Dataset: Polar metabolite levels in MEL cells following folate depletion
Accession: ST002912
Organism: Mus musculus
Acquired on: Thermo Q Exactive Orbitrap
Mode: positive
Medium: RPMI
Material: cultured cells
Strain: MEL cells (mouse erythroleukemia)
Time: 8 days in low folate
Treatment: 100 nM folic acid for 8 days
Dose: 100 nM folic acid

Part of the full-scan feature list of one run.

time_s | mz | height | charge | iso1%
145 | 114.091 | 1.8e6 | 1 | 9
151 | 333.334 | 1.3e6 | - | -
152 | 226.084 | 1.5e6 | 1 | 11
152 | 181.026 | 1.4e6 | - | -
154 | 332.331 | 5.5e6 | - | -
161 | 151.096 | 8.4e6 | 1 | 8
161 | 196.154 | 1.7e6 | 1 | 11
162 | 168.123 | 3.2e6 | 1 | 7
162 | 139.123 | 1.5e6 | - | -
162 | 170.045 | 8.5e5 | - | -
163 | 251.123 | 1.6e6 | 1 | 10
164 | 298.096 | 2.6e6 | 1 | 10
171 | 130.086 | 2.4e6 | 1 | 5
174 | 202.180 | 2.3e6 | 1 | 12
174 | 280.175 | 7.8e5 | - | -
183 | 123.055 | 4.4e7 | 1 | 7
184 | 112.087 | 8.1e5 | - | -
189 | 355.063 | 4.1e6 | 1 | 20
189 | 170.092 | 2.1e6 | 1 | 7
189 | 268.175 | 1.4e6 | 1 | 12
195 | 124.087 | 1.2e6 | - | -
209 | 170.081 | 6.0e6 | - | -
209 | 185.092 | 8.3e5 | 1 | 9
220 | 124.087 | 1.9e6 | - | -
220 | 113.071 | 1.1e6 | - | -
221 | 170.081 | 3.1e7 | 1 | 8
221 | 118.123 | 1.9e6 | 1 | 8
221 | 152.070 | 1.5e6 | 1 | 8
222 | 383.399 | 8.3e5 | - | -
227 | 150.112 | 4.3e6 | - | -
227 | 271.074 | 2.3e6 | 1 | 12
230 | 168.065 | 2.3e6 | 1 | 9
231 | 150.112 | 5.5e6 | 1 | 6
231 | 228.196 | 1.3e6 | - | -
266 | 136.062 | 1.3e6 | 1 | 7
271 | 220.118 | 2.6e7 | 1 | 9
271 | 118.086 | 3.9e6 | - | -
271 | 245.095 | 2.3e6 | - | -
271 | 338.341 | 1.9e6 | 1 | 25
271 | 139.123 | 1.9e6 | - | -
271 | 242.100 | 8.0e5 | - | -
277 | 281.099 | 1.7e6 | 1 | 11
279 | 117.085 | 2.4e7 | - | -
281 | 233.163 | 1.4e6 | 1 | 9
284 | 241.154 | 4.9e6 | 1 | 13
284 | 215.139 | 1.9e6 | 1 | 14
290 | 229.154 | 1.3e6 | - | -
292 | 166.086 | 5.2e7 | 1 | 9
292 | 172.106 | 3.9e6 | - | -
294 | 176.113 | 5.0e7 | - | -
294 | 120.081 | 1.5e7 | 1 | 8
294 | 129.105 | 1.0e7 | - | -
294 | 175.110 | 3.8e6 | - | -
294 | 126.101 | 9.6e5 | - | -
297 | 128.101 | 8.4e5 | - | -
317 | 112.051 | 2.0e6 | - | -
317 | 228.098 | 8.2e5 | 1 | 9
318 | 139.119 | 3.6e6 | - | -
318 | 142.063 | 1.6e6 | - | -
321 | 137.046 | 1.4e6 | 1 | 5
323 | 133.105 | 1.2e6 | - | -
332 | 138.116 | 9.7e5 | - | -
333 | 132.102 | 4.2e7 | 1 | 7
333 | 139.119 | 2.4e7 | - | -
333 | 162.076 | 2.7e6 | - | -
336 | 92.110 | 1.5e6 | - | -
337 | 259.103 | 1.5e6 | 1 | 11
337 | 111.092 | 1.1e6 | - | -
339 | 113.107 | 3.3e6 | - | -
343 | 162.076 | 1.6e7 | - | -
343 | 127.061 | 2.5e6 | - | -
344 | 111.092 | 1.0e6 | - | -
347 | 204.123 | 2.2e6 | 1 | 10
347 | 182.165 | 1.1e6 | - | -
353 | 130.159 | 2.3e6 | - | -
356 | 112.051 | 5.8e6 | 1 | 4
356 | 223.094 | 1.0e6 | 1 | 9
357 | 127.061 | 1.1e7 | 1 | 4
357 | 115.123 | 1.6e6 | - | -
362 | 132.102 | 4.0e7 | 1 | 7
362 | 162.076 | 3.2e7 | 1 | 7
362 | 139.119 | 2.0e7 | - | -
362 | 86.096 | 8.9e6 | 1 | 5
362 | 92.110 | 1.7e6 | - | -
362 | 130.050 | 1.5e6 | 1 | 5
362 | 116.071 | 9.2e5 | - | -
362 | 145.050 | 9.0e5 | - | -
363 | 113.107 | 2.4e6 | - | -
372 | 150.058 | 8.4e6 | - | -
372 | 156.072 | 5.8e6 | - | -
372 | 138.049 | 1.1e6 | - | -
376 | 115.123 | 1.4e6 | - | -
383 | 150.058 | 2.0e7 | 1 | 5
383 | 205.097 | 7.1e6 | 1 | 12
383 | 188.071 | 3.4e6 | 1 | 13
383 | 138.049 | 3.2e6 | - | -
383 | 192.050 | 1.9e6 | 1 | 6
383 | 216.134 | 1.6e6 | - | -
383 | 133.032 | 1.5e6 | 1 | 4
385 | 156.072 | 1.6e7 | - | -
389 | 138.049 | 2.7e6 | - | -
389 | 113.107 | 1.5e6 | - | -
395 | 267.155 | 5.5e6 | 1 | 11
395 | 204.087 | 5.4e6 | 1 | 8
395 | 222.097 | 4.3e6 | 1 | 9
395 | 186.076 | 1.6e6 | 1 | 10
404 | 224.113 | 6.1e6 | 1 | 8
404 | 246.095 | 1.0e6 | - | -
414 | 152.057 | 3.5e6 | 1 | 5
423 | 184.181 | 1.8e6 | - | -
423 | 115.123 | 1.6e6 | - | -
423 | 159.149 | 1.1e6 | 1 | 11
423 | 111.092 | 1.1e6 | - | -
423 | 158.165 | 8.9e5 | - | -
423 | 158.154 | 7.9e5 | - | -
426 | 146.165 | 2.3e6 | 1 | 7
426 | 181.028 | 8.5e5 | 1 | 5
428 | 166.072 | 8.6e5 | - | -
433 | 189.087 | 6.1e6 | 1 | 8
433 | 205.118 | 3.7e6 | 1 | 8
433 | 130.050 | 2.1e6 | - | -
433 | 139.050 | 1.9e6 | - | -
433 | 234.145 | 1.0e6 | - | -
433 | 374.105 | 9.1e5 | 1 | 11
434 | 352.123 | 5.0e6 | 1 | 13
434 | 261.144 | 9.3e5 | 1 | 12
434 | 334.113 | 8.0e5 | 1 | 16
435 | 187.108 | 3.6e6 | 1 | 8
435 | 72.081 | 2.1e6 | - | -
435 | 190.107 | 2.0e6 | 1 | 8
435 | 244.081 | 1.9e6 | 1 | 11
435 | 165.066 | 1.4e6 | - | -
435 | 397.181 | 1.2e6 | 1 | 15
437 | 118.086 | 2.1e7 | 1 | 6
437 | 124.100 | 1.1e7 | - | -
437 | 70.065 | 3.3e6 | - | -
437 | 244.094 | 3.1e6 | 1 | 8
437 | 139.123 | 2.3e6 | - | -
437 | 77.091 | 1.6e6 | - | -
437 | 144.982 | 1.1e6 | - | -
437 | 157.134 | 9.1e5 | - | -
439 | 113.107 | 2.5e6 | - | -
439 | 166.072 | 2.5e6 | 1 | 7
439 | 175.071 | 1.6e6 | - | -
439 | 240.109 | 1.4e6 | - | -
439 | 210.196 | 9.2e5 | - | -
441 | 337.160 | 1.1e6 | 1 | 18
442 | 152.047 | 1.2e6 | - | -
442 | 116.037 | 7.8e5 | - | -
444 | 231.134 | 1.4e6 | - | -
446 | 122.084 | 6.5e7 | - | -
446 | 116.066 | 3.7e6 | - | -
446 | 116.074 | 2.5e6 | - | -
446 | 116.076 | 1.2e6 | - | -
446 | 116.104 | 1.2e6 | - | -
449 | 116.071 | 5.3e8 | 1 | 0
449 | 117.074 | 3.3e7 | 1 | 2
449 | 70.065 | 1.2e7 | 1 | 5
449 | 241.154 | 6.9e6 | 1 | 10
449 | 121.081 | 2.4e6 | - | -
449 | 75.076 | 1.5e6 | - | -
449 | 327.158 | 9.6e5 | 1 | 16
449 | 786.163 | 9.2e5 | 1 | 33
451 | 189.123 | 8.3e5 | - | -
453 | 171.113 | 2.2e6 | - | -
455 | 152.047 | 1.2e6 | - | -
458 | 130.159 | 7.8e5 | - | -
460 | 182.081 | 4.1e7 | 1 | 9
460 | 192.108 | 2.3e7 | - | -
460 | 122.081 | 1.3e7 | 1 | 4
460 | 165.055 | 6.2e6 | 1 | 9
460 | 136.076 | 3.7e6 | 1 | 9
460 | 174.085 | 2.6e6 | - | -
460 | 229.154 | 2.5e6 | 1 | 11
460 | 145.100 | 2.2e6 | - | -
460 | 188.101 | 1.6e6 | - | -
460 | 123.044 | 1.4e6 | 1 | 7
460 | 191.105 | 1.3e6 | - | -
460 | 104.071 | 9.3e5 | - | -
460 | 267.155 | 8.4e5 | - | -
462 | 206.102 | 4.2e6 | 1 | 9
465 | 146.081 | 2.1e6 | 1 | 6
467 | 113.107 | 1.7e6 | - | -
474 | 162.112 | 1.2e7 | 1 | 7
478 | 810.132 | 1.4e6 | 1 | 27
483 | 173.092 | 1.1e6 | - | -
484 | 264.108 | 4.1e6 | 1 | 11
485 | 252.108 | 1.1e6 | 1 | 10
490 | 166.053 | 2.0e6 | - | -
492 | 173.092 | 4.3e6 | 1 | 8
492 | 244.129 | 9.4e5 | 1 | 12
495 | 172.067 | 8.7e5 | - | -
502 | 279.118 | 9.7e6 | 1 | 10
503 | 344.091 | 1.6e6 | 1 | 13
504 | 247.057 | 6.4e6 | 1 | 7
504 | 213.016 | 9.5e5 | - | -
504 | 269.039 | 7.9e5 | 1 | 5
509 | 254.069 | 6.4e6 | 1 | 8
515 | 237.108 | 8.0e6 | 1 | 8
515 | 383.399 | 1.1e6 | 1 | 25
518 | 212.095 | 2.2e7 | 1 | 7
518 | 238.092 | 3.9e6 | 1 | 9
518 | 255.118 | 3.4e6 | 1 | 7
518 | 253.103 | 2.1e6 | - | -
518 | 265.103 | 1.8e6 | 1 | 8
518 | 265.139 | 9.9e5 | - | -
520 | 209.077 | 2.4e6 | 1 | 6
520 | 208.045 | 1.3e6 | - | -
522 | 174.040 | 1.5e7 | 1 | 7
522 | 210.061 | 1.3e7 | 1 | 7
522 | 192.050 | 1.1e7 | 1 | 7
522 | 274.092 | 3.2e6 | 1 | 11
522 | 302.070 | 2.2e6 | - | -
522 | 225.071 | 2.1e6 | 1 | 6
522 | 146.045 | 1.9e6 | - | -
522 | 190.035 | 1.3e6 | - | -
522 | 156.029 | 1.1e6 | - | -
522 | 177.043 | 1.1e6 | - | -
522 | 179.040 | 1.0e6 | - | -
522 | 228.071 | 9.3e5 | - | -
522 | 148.060 | 9.3e5 | - | -
522 | 330.102 | 8.6e5 | 1 | 9
522 | 337.160 | 8.1e5 | 1 | 18
523 | 276.191 | 3.9e6 | 1 | 14
525 | 198.097 | 1.8e7 | 1 | 6
525 | 713.066 | 8.4e6 | 1 | 6
525 | 711.069 | 7.1e6 | 1 | 5
525 | 180.087 | 5.1e6 | - | -
525 | 709.072 | 3.8e6 | - | -
525 | 717.060 | 3.8e6 | - | -
525 | 338.050 | 2.8e6 | - | -
525 | 338.341 | 2.6e6 | 1 | 23
525 | 340.047 | 2.2e6 | - | -
525 | 349.117 | 2.0e6 | 1 | 12
525 | 719.057 | 1.9e6 | - | -
525 | 232.042 | 1.7e6 | - | -
525 | 130.050 | 1.4e6 | - | -
525 | 285.047 | 1.2e6 | - | -
525 | 145.049 | 1.2e6 | - | -
525 | 707.075 | 9.1e5 | - | -
525 | 283.049 | 8.5e5 | - | -
525 | 342.044 | 8.5e5 | - | -
525 | 287.043 | 7.8e5 | - | -
526 | 336.053 | 1.3e6 | - | -
527 | 120.065 | 2.8e7 | 1 | 5
527 | 203.052 | 4.2e6 | - | -
527 | 74.096 | 3.5e6 | - | -
527 | 102.055 | 2.6e6 | - | -
527 | 446.053 | 1.3e6 | - | -
527 | 444.056 | 1.2e6 | - | -
527 | 497.059 | 7.8e5 | - | -
529 | 156.077 | 2.6e7 | 1 | 6
529 | 165.088 | 1.4e7 | - | -
529 | 440.060 | 4.7e6 | 1 | 14
529 | 146.165 | 4.0e6 | 1 | 6
529 | 125.000 | 3.0e6 | - | -
529 | 442.166 | 2.7e6 | - | -
529 | 445.162 | 2.7e6 | - | -
529 | 458.122 | 1.5e6 | 1 | 13
529 | 74.060 | 1.5e6 | - | -
529 | 550.133 | 1.4e6 | - | -
529 | 305.083 | 1.3e6 | - | -
529 | 258.250 | 1.1e6 | - | -
529 | 251.124 | 1.1e6 | - | -
529 | 110.071 | 1.1e6 | - | -
529 | 439.064 | 1.1e6 | - | -
529 | 448.049 | 9.7e5 | - | -
529 | 118.079 | 9.5e5 | - | -
529 | 549.136 | 9.0e5 | - | -
529 | 499.056 | 8.5e5 | - | -
530 | 446.159 | 1.0e7 | 1 | 18
530 | 336.087 | 9.8e6 | 1 | 7
531 | 258.121 | 6.1e6 | - | -
531 | 258.128 | 3.4e6 | - | -
531 | 184.073 | 2.9e6 | - | -
531 | 258.136 | 1.3e6 | - | -
531 | 385.153 | 1.2e6 | - | -
531 | 469.198 | 8.3e5 | - | -
532 | 441.162 | 1.3e7 | - | -
532 | 258.124 | 8.8e6 | - | -
532 | 258.000 | 2.8e6 | - | -
532 | 522.202 | 8.0e5 | - | -
534 | 523.198 | 4.2e6 | 1 | 21
534 | 125.076 | 3.5e6 | - | -
534 | 258.083 | 2.3e6 | - | -
534 | 132.076 | 1.9e6 | - | -
534 | 258.140 | 1.8e6 | - | -
534 | 627.172 | 1.7e6 | - | -
534 | 86.096 | 1.3e6 | - | -
534 | 380.111 | 1.0e6 | - | -
535 | 261.166 | 9.9e5 | - | -
536 | 258.110 | 1.9e9 | 1 | 9
536 | 362.083 | 3.3e7 | 1 | 10
536 | 262.102 | 2.3e7 | 1 | 6
536 | 284.106 | 2.3e7 | 1 | 9
536 | 361.087 | 8.5e6 | - | -
536 | 104.107 | 5.7e6 | - | -
536 | 283.109 | 4.9e6 | - | -
536 | 125.000 | 4.8e6 | - | -
536 | 261.604 | 4.7e6 | - | -
536 | 262.604 | 3.5e6 | 2 | 38
536 | 296.065 | 2.4e6 | - | -
536 | 768.121 | 1.6e6 | 1 | 29
536 | 98.984 | 1.2e6 | - | -
536 | 71.073 | 1.1e6 | - | -
536 | 794.295 | 7.9e5 | - | -
537 | 515.212 | 4.3e7 | 1 | 18
537 | 280.091 | 1.7e7 | 1 | 11
537 | 537.195 | 5.8e6 | 1 | 14
537 | 397.153 | 1.7e6 | - | -
538 | 259.107 | 5.0e6 | - | -
538 | 258.132 | 2.6e6 | - | -
538 | 258.251 | 1.3e6 | - | -
540 | 132.065 | 1.4e8 | 1 | 5
540 | 258.221 | 2.4e6 | - | -
540 | 257.972 | 1.4e6 | - | -
543 | 86.060 | 5.2e6 | - | -
543 | 114.055 | 2.6e6 | - | -
543 | 94.062 | 2.0e6 | - | -
545 | 90.055 | 2.5e7 | 1 | 3
545 | 129.066 | 1.5e7 | 1 | 5
545 | 118.086 | 4.8e6 | - | -
547 | 217.129 | 2.8e6 | - | -
547 | 230.095 | 1.3e6 | - | -
547 | 696.142 | 7.8e5 | 1 | 38
550 | 348.070 | 1.0e7 | 1 | 9
552 | 237.108 | 8.1e5 | - | -
554 | 147.076 | 2.7e8 | 1 | 10
554 | 146.092 | 7.8e6 | - | -
554 | 74.096 | 2.6e6 | - | -
556 | 664.116 | 4.6e7 | 1 | 24
556 | 131.053 | 8.4e6 | - | -
556 | 123.055 | 5.5e6 | 1 | 6
556 | 332.561 | 5.4e6 | 2 | 23
556 | 147.069 | 1.8e6 | - | -
556 | 686.097 | 1.6e6 | 1 | 26
556 | 73.790 | 1.5e6 | - | -
556 | 73.789 | 1.0e6 | - | -
558 | 84.044 | 1.6e7 | - | -
558 | 130.044 | 1.2e6 | - | -
561 | 104.107 | 2.2e7 | - | -
561 | 147.070 | 5.1e6 | - | -
561 | 169.058 | 5.1e6 | - | -
561 | 147.028 | 1.3e6 | - | -
561 | 144.982 | 1.2e6 | - | -
561 | 147.067 | 1.2e6 | - | -
561 | 147.017 | 9.4e5 | - | -
563 | 130.050 | 2.7e8 | 1 | 5
563 | 147.071 | 6.9e6 | - | -
563 | 148.073 | 5.8e6 | - | -
563 | 149.080 | 5.0e6 | 1 | 7
563 | 101.071 | 4.3e6 | 1 | 4
563 | 147.124 | 1.7e6 | - | -
563 | 102.055 | 1.5e6 | - | -
563 | 131.047 | 1.0e6 | - | -
563 | 147.135 | 1.0e6 | - | -
565 | 84.044 | 1.8e7 | 1 | 4
565 | 147.082 | 4.3e6 | - | -
565 | 130.055 | 1.6e6 | - | -
565 | 105.110 | 1.0e6 | - | -
568 | 147.086 | 1.3e6 | - | -
568 | 126.022 | 1.2e6 | - | -
570 | 116.034 | 9.6e6 | 1 | 6
570 | 155.043 | 4.8e6 | - | -
570 | 473.119 | 4.1e6 | - | -
570 | 420.107 | 3.5e6 | 1 | 15
570 | 440.133 | 2.0e6 | 1 | 18
570 | 567.050 | 1.9e6 | - | -
570 | 368.082 | 1.1e6 | - | -
572 | 133.061 | 1.7e8 | 1 | 5
572 | 194.066 | 9.2e6 | 1 | 7
572 | 90.055 | 5.7e6 | - | -
572 | 251.069 | 4.1e6 | - | -
572 | 74.024 | 1.3e6 | - | -
572 | 134.058 | 1.2e6 | - | -
573 | 493.110 | 2.2e6 | 1 | 26
574 | 177.039 | 6.4e7 | 1 | 7
574 | 199.021 | 1.7e7 | 1 | 8
574 | 141.018 | 1.1e7 | 1 | 7
574 | 87.055 | 9.7e6 | 1 | 3
574 | 129.018 | 3.7e6 | 1 | 6
574 | 95.013 | 1.7e6 | - | -
574 | 159.029 | 1.0e6 | - | -
574 | 133.065 | 9.4e5 | - | -
575 | 378.083 | 2.7e6 | - | -
575 | 383.039 | 1.9e6 | 1 | 20
577 | 361.057 | 3.0e6 | 1 | 13
577 | 375.053 | 2.4e6 | 1 | 12
577 | 372.044 | 1.7e6 | 2 | 27
577 | 284.028 | 1.2e6 | - | -
577 | 214.995 | 8.1e5 | - | -
577 | 377.087 | 8.0e5 | - | -
579 | 308.076 | 3.8e6 | - | -
579 | 104.071 | 1.5e6 | - | -
579 | 375.040 | 8.0e5 | 1 | 29
579 | 162.022 | 7.9e5 | - | -
581 | 308.091 | 7.0e8 | 1 | 11
581 | 311.095 | 1.1e7 | 1 | 9
581 | 179.048 | 4.3e6 | - | -
581 | 76.022 | 1.8e6 | - | -
